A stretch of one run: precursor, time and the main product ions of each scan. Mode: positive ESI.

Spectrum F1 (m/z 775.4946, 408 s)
1. ion 707.4906: 1000
2. ion 708.4973: 533
3. ion 270.3120: 249
4. ion 709.5003: 218
5. ion 606.3575: 159
6. ion 773.5697: 133
7. ion 103.0415: 114
8. ion 131.0701: 106
9. ion 177.1155: 106
10. ion 341.2280: 106
11. ion 271.3141: 104
12. ion 239.1387: 102
13. ion 316.2966: 100
14. ion 607.3456: 96

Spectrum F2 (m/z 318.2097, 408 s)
1. ion 318.2056: 1000
2. ion 316.2325: 172
3. ion 227.1002: 113
4. ion 205.0886: 106
5. ion 221.1353: 93
6. ion 277.9552: 91
7. ion 120.0906: 85
8. ion 277.0998: 76
9. ion 175.1188: 74
10. ion 229.1051: 74
11. ion 251.0811: 74
12. ion 281.0196: 72
13. ion 233.0715: 69
14. ion 189.0492: 67

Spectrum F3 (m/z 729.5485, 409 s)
1. ion 663.4660: 1000
2. ion 664.4645: 284
3. ion 642.4982: 165
4. ion 727.4628: 156
5. ion 265.1602: 117
6. ion 492.4153: 108
7. ion 547.3311: 101
8. ion 270.3120: 98
9. ion 177.1152: 96
10. ion 178.1317: 92
11. ion 318.2077: 92
12. ion 447.3633: 90
13. ion 345.2179: 85
14. ion 133.0855: 83

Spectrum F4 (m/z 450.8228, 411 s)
1. ion 351.1987: 1000
2. ion 442.3027: 907
3. ion 449.2639: 742
4. ion 449.3224: 691
5. ion 420.6546: 660
6. ion 443.3045: 649
7. ion 210.1241: 629
8. ion 233.1384: 629
9. ion 386.2431: 629
10. ion 392.2153: 587
11. ion 450.8259: 577
12. ion 371.3347: 516
13. ion 390.0465: 516
14. ion 121.0982: 505

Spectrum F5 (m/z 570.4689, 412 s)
1. ion 553.4286: 1000
2. ion 554.4341: 432
3. ion 371.2260: 322
4. ion 177.1109: 242
5. ion 271.2584: 173
6. ion 133.0877: 99
7. ion 555.4431: 98
8. ion 265.1626: 93
9. ion 309.1862: 91
10. ion 372.2326: 86
11. ion 353.2144: 77
12. ion 183.2087: 71
13. ion 227.2410: 71
14. ion 315.2898: 71

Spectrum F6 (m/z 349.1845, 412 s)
1. ion 214.0921: 1000
2. ion 233.0986: 929
3. ion 270.2904: 821
4. ion 152.8365: 750
5. ion 231.2064: 750
6. ion 244.8257: 696
7. ion 304.2826: 679
8. ion 257.2172: 661
9. ion 261.0553: 661
10. ion 311.0199: 625
11. ion 329.2395: 625
12. ion 270.3087: 482

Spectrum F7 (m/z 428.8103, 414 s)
1. ion 340.7097: 1000
2. ion 420.2902: 1000
3. ion 191.1428: 965
4. ion 245.2277: 965
5. ion 337.1702: 913
6. ion 329.1858: 895
7. ion 166.0860: 878
8. ion 232.1273: 842
9. ion 345.1619: 842
10. ion 177.1049: 807
11. ion 313.2105: 807
12. ion 309.2744: 772
13. ion 395.2599: 772
14. ion 404.2209: 772

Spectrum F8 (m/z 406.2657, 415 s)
1. ion 307.1711: 1000
2. ion 166.1003: 444
3. ion 146.0948: 422
4. ion 232.1307: 400
5. ion 127.1490: 370
6. ion 175.1111: 370
7. ion 297.1909: 370
8. ion 311.1924: 348
9. ion 350.1014: 348
10. ion 252.1611: 341
11. ion 384.2434: 341
12. ion 254.1497: 333
13. ion 274.1890: 333
14. ion 303.1281: 333

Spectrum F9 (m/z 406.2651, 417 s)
1. ion 406.2613: 1000
2. ion 398.2774: 722
3. ion 233.0748: 489
4. ion 183.0824: 481
5. ion 323.1295: 481
6. ion 166.0940: 376
7. ion 349.1807: 376
8. ion 384.7469: 376
9. ion 254.2069: 361
10. ion 195.1232: 346
11. ion 200.9571: 346
12. ion 268.9512: 338
13. ion 363.1883: 338
14. ion 307.1680: 331

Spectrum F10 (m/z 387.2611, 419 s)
1. ion 384.7462: 1000
2. ion 384.2472: 912
3. ion 385.2942: 816
4. ion 385.2463: 790
5. ion 155.0690: 535
6. ion 319.1595: 518
7. ion 344.1422: 509
8. ion 370.0471: 491
9. ion 255.0990: 474
10. ion 285.1584: 447
11. ion 377.2334: 447
12. ion 286.3123: 430
13. ion 309.2067: 404
14. ion 343.2309: 404

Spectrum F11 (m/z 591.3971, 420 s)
1. ion 589.4278: 1000
2. ion 591.3898: 434
3. ion 509.4164: 135
4. ion 547.3449: 111
5. ion 228.9635: 104
6. ion 119.0503: 95
7. ion 490.1605: 92
8. ion 478.1093: 90
9. ion 133.0600: 89
10. ion 589.3716: 85
11. ion 147.0536: 83
12. ion 239.1017: 83
13. ion 459.9638: 82
14. ion 350.0712: 80

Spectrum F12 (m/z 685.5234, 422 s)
1. ion 619.4357: 1000
2. ion 133.0866: 379
3. ion 177.1122: 373
4. ion 683.4286: 347
5. ion 315.2872: 341
6. ion 503.3011: 276
7. ion 620.4359: 194
8. ion 621.4378: 190
9. ion 257.2294: 163
10. ion 271.2534: 163
11. ion 641.4786: 139
12. ion 412.7159: 129
13. ion 311.8698: 125
14. ion 682.4444: 125

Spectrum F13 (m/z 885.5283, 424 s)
1. ion 257.2266: 1000
2. ion 885.5207: 564
3. ion 883.6002: 560
4. ion 867.5029: 527
5. ion 869.5189: 243
6. ion 849.4907: 199
7. ion 868.5148: 179
8. ion 883.5223: 170
9. ion 145.1029: 159
10. ion 133.1014: 146
11. ion 881.5145: 141
12. ion 258.2291: 137
13. ion 215.1771: 135
14. ion 831.4913: 122

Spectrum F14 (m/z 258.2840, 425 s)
1. ion 256.2661: 1000
2. ion 197.0322: 823
3. ion 95.0898: 578
4. ion 155.0815: 539
5. ion 170.9615: 510
6. ion 161.1324: 431
7. ion 189.0767: 431
8. ion 227.0704: 431
9. ion 162.9718: 422
10. ion 210.9589: 412
11. ion 183.1336: 402
12. ion 225.1849: 402
13. ion 253.1070: 402
14. ion 143.0818: 392

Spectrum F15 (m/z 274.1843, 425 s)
1. ion 252.1295: 1000
2. ion 272.2938: 954
3. ion 183.0751: 940
4. ion 101.0173: 712
5. ion 272.2499: 621
6. ion 136.9706: 560
7. ion 201.0361: 560
8. ion 254.2862: 545
9. ion 143.0889: 530
10. ion 237.1487: 530

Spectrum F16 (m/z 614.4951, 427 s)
1. ion 597.4575: 1000
2. ion 598.4595: 436
3. ion 415.2541: 241
4. ion 133.0855: 156
5. ion 221.1397: 141
6. ion 265.1654: 119
7. ion 353.2149: 116
8. ion 271.2646: 112
9. ion 117.0912: 103
10. ion 183.2064: 102
11. ion 599.4613: 99
12. ion 397.2532: 92
13. ion 233.0535: 86
14. ion 599.8799: 84

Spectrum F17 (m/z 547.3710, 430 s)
1. ion 545.4019: 1000
2. ion 498.2799: 147
3. ion 471.7600: 136
4. ion 308.1139: 131
5. ion 297.0429: 126
6. ion 482.2748: 126
7. ion 514.7719: 118
8. ion 485.1287: 113
9. ion 504.3357: 113
10. ion 317.0548: 110
11. ion 545.5637: 107
12. ion 266.9866: 105
13. ion 487.7493: 105
14. ion 506.7208: 105

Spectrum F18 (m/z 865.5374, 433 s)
1. ion 589.2804: 1000
2. ion 592.3337: 726
3. ion 590.2853: 557
4. ion 795.5580: 547
5. ion 137.0965: 538
6. ion 833.8033: 538
7. ion 528.8063: 500
8. ion 236.8088: 491
9. ion 601.7582: 491
10. ion 257.2296: 481
11. ion 175.1454: 472
12. ion 519.3659: 472
13. ion 385.2782: 462
14. ion 547.2670: 462

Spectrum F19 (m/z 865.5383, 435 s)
1. ion 865.5269: 1000
2. ion 257.2259: 161
3. ion 589.2809: 144
4. ion 849.5484: 130
5. ion 313.2642: 107
6. ion 163.1474: 89
7. ion 863.5201: 86
8. ion 327.2141: 83
9. ion 851.4300: 82
10. ion 572.2852: 80
11. ion 259.2488: 77
12. ion 311.2244: 76
13. ion 571.2646: 73
14. ion 215.1073: 71

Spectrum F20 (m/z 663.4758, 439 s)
1. ion 660.3495: 1000
2. ion 312.1582: 663
3. ion 523.5004: 663
4. ion 120.0164: 651
5. ion 626.8704: 651
6. ion 321.9245: 626
7. ion 435.2285: 626
8. ion 195.0117: 590
9. ion 434.9462: 590
10. ion 179.1156: 578
11. ion 464.2248: 578
12. ion 588.3286: 578
13. ion 638.8723: 578
14. ion 271.2797: 566

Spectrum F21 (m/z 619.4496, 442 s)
1. ion 420.2339: 1000
2. ion 555.2609: 840
3. ion 523.8373: 800
4. ion 617.4199: 787
5. ion 549.9881: 720
6. ion 607.8554: 707
7. ion 617.8720: 707
8. ion 257.2284: 680
9. ion 547.2517: 667
10. ion 430.5121: 654
11. ion 121.1025: 640
12. ion 211.1407: 640
13. ion 103.0657: 627
14. ion 340.2909: 627

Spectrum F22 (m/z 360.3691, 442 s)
1. ion 122.9757: 1000
2. ion 91.0500: 948
3. ion 299.2350: 948
4. ion 358.2849: 948
5. ion 341.1653: 862
6. ion 315.1365: 828
7. ion 181.1938: 793
8. ion 268.3021: 793
9. ion 255.0004: 776
10. ion 258.9501: 707
11. ion 358.3678: 690
12. ion 335.1813: 604

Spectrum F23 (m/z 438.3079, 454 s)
1. ion 438.3029: 1000
2. ion 435.2663: 192
3. ion 162.0516: 179
4. ion 168.1368: 118
5. ion 199.1471: 114
6. ion 321.2255: 106
7. ion 164.0724: 99
8. ion 259.9444: 93
9. ion 436.0601: 91
10. ion 163.0633: 86
11. ion 322.2001: 84
12. ion 215.1713: 78
13. ion 417.7578: 74
14. ion 220.9315: 72

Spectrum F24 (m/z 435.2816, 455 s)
1. ion 162.0555: 1000
2. ion 163.0611: 913
3. ion 82.9944: 565
4. ion 164.0728: 565
5. ion 134.0559: 511
6. ion 321.0861: 511
7. ion 135.0741: 500
8. ion 97.1012: 478
9. ion 373.3125: 467
10. ion 328.9690: 446
11. ion 217.1843: 435
12. ion 373.1702: 435
13. ion 253.1036: 424
14. ion 179.0651: 402

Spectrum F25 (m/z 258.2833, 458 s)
1. ion 256.2594: 1000
2. ion 218.1681: 346
3. ion 197.0227: 327
4. ion 190.1756: 309
5. ion 234.1910: 303
6. ion 180.0545: 291
7. ion 235.1240: 285
8. ion 107.9701: 279
9. ion 189.1204: 279
10. ion 191.9473: 267
11. ion 215.8314: 267
12. ion 216.1298: 261
13. ion 135.1134: 255
14. ion 137.0917: 255

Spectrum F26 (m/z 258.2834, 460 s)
1. ion 256.2638: 1000
2. ion 157.0858: 111
3. ion 111.0800: 98
4. ion 215.9319: 98
5. ion 184.8832: 96
6. ion 129.9858: 94
7. ion 243.2098: 91
8. ion 127.1425: 89
9. ion 229.0514: 89
10. ion 221.1714: 81
11. ion 175.0454: 80
12. ion 239.1454: 80
13. ion 256.3109: 76
14. ion 140.9238: 74

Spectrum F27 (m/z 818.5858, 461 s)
1. ion 815.4882: 1000
2. ion 816.5156: 781
3. ion 539.2807: 774
4. ion 542.3241: 735
5. ion 268.1044: 641
6. ion 496.3998: 484
7. ion 226.9543: 469
8. ion 134.9614: 453
9. ion 495.4001: 453
10. ion 633.1263: 422
11. ion 666.8047: 422
12. ion 797.4082: 414
13. ion 414.1425: 407
14. ion 290.9323: 399

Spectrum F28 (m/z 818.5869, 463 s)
1. ion 816.5071: 1000
2. ion 542.3267: 825
3. ion 816.5587: 692
4. ion 313.2735: 649
5. ion 269.0991: 590
6. ion 815.5158: 526
7. ion 268.0975: 431
8. ion 226.9586: 425
9. ion 814.5092: 425
10. ion 797.4570: 362
11. ion 543.3235: 356
12. ion 275.2350: 351
13. ion 120.0887: 346
14. ion 491.3762: 346

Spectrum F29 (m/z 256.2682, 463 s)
1. ion 124.9504: 1000
2. ion 178.9882: 898
3. ion 117.0374: 878
4. ion 116.1027: 857
5. ion 187.1743: 796
6. ion 209.2024: 776
7. ion 201.1633: 756

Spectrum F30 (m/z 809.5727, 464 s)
1. ion 809.5608: 1000
2. ion 226.9537: 176
3. ion 754.7612: 103
4. ion 805.6306: 99
5. ion 221.1591: 92
6. ion 733.8948: 87
7. ion 171.1046: 85
8. ion 276.2293: 85
9. ion 737.2901: 85
10. ion 158.9620: 84
11. ion 228.9607: 84
12. ion 338.2385: 84
13. ion 625.5050: 84
14. ion 684.4111: 84

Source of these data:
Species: Cyanobacteria
Acquired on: maXis
Study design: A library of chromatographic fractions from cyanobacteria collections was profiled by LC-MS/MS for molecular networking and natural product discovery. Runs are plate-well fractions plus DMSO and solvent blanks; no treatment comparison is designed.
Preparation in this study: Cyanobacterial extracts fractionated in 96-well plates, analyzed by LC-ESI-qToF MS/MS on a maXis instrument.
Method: LC-ESI-qToF MS/MS, maXis
Dataset: Cyanobacteria
